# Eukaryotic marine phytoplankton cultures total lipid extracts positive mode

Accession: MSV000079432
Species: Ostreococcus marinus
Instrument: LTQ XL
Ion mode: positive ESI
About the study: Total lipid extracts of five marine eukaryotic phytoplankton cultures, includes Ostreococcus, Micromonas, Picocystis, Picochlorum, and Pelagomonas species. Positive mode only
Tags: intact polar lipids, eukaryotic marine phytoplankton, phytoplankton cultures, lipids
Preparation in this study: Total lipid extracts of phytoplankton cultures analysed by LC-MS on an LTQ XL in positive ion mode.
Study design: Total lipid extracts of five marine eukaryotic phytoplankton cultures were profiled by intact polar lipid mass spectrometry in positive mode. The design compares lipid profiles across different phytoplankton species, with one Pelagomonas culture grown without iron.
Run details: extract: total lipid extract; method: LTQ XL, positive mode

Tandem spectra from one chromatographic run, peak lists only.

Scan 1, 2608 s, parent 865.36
mz,intensity
633.3271,100
665.3935,32
634.3892,31
802.3356,18
803.3307,13
666.3732,10
682.7776,9
663.5076,6
249.1430,5
801.3674,5
796.6923,4

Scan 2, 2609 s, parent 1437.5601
mz,intensity
1411.4976,100
1402.4120,43
1391.8324,32
1311.2776,28
1343.0439,22
1344.7780,20
1370.1245,20
1418.1489,18
1346.0876,17
1310.3405,15
1426.5663,14
1278.0063,11
1130.8746,10
1252.8651,9
1253.6654,9
1435.3326,8
1053.8907,7
1333.0148,7
1384.9921,7
1341.0948,7
1383.9045,7
1219.4551,7

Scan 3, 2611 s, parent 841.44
mz,intensity
609.3278,100
641.3010,41
610.3360,23
323.1920,12
642.3797,10
249.0712,8
355.1672,4

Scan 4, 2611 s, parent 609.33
mz,intensity
249.0483,100
323.1174,74
203.1694,11
213.1449,7
185.0875,6

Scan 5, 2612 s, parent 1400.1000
mz,intensity
1314.1835,100
1362.5289,99
1363.9109,86
1365.8387,77
1364.7141,77
1332.6008,52
1273.2559,50
1354.7231,32
1307.1499,31
1330.3003,31
1210.7441,31
1306.3612,30
1381.3086,29
1296.2722,29
955.7358,25
1215.1266,24
786.2853,22
1217.4207,22
1341.1887,19
1331.6814,19
1135.6465,19
1367.3245,19

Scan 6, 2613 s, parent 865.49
mz,intensity
633.3375,100
634.3552,41
665.4269,39
802.3955,19
666.4424,15
682.7455,10
803.4054,7
249.1439,7
796.7063,5
683.8262,4

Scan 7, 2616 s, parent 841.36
mz,intensity
609.3992,100
641.3254,38
323.2056,13
610.3359,12
249.0567,9
607.3409,6
608.4700,5
355.1635,4
642.4410,4

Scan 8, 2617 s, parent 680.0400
mz,intensity
632.6758,100
633.7088,72
663.4129,45
634.7343,26
661.4592,25
623.0587,24
566.9587,21
662.6282,21
479.3051,21
621.0182,17
610.7648,17
678.4750,15
612.8103,14
564.5954,13
660.5085,12
611.9459,11
650.9338,11
594.1752,10
272.7950,10
318.8536,10
388.7948,9
542.7610,9

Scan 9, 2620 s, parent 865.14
mz,intensity
633.3000,100
665.4236,37
801.2894,18
802.2812,8
682.8118,6
249.1756,5
634.3785,4

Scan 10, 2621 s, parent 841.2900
mz,intensity
609.2912,100
641.2831,37
323.1432,10
610.4061,9
249.1785,8
607.3887,6
642.4587,5

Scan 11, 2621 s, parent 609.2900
mz,intensity
249.0440,100
323.1653,78
203.1557,11
185.0729,6
213.1472,5
269.2530,5
221.1027,4

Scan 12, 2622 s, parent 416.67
mz,intensity
356.9234,100
356.0173,43
302.9213,10
370.9886,8
300.0080,7
302.1293,6
300.9695,6
373.6642,4
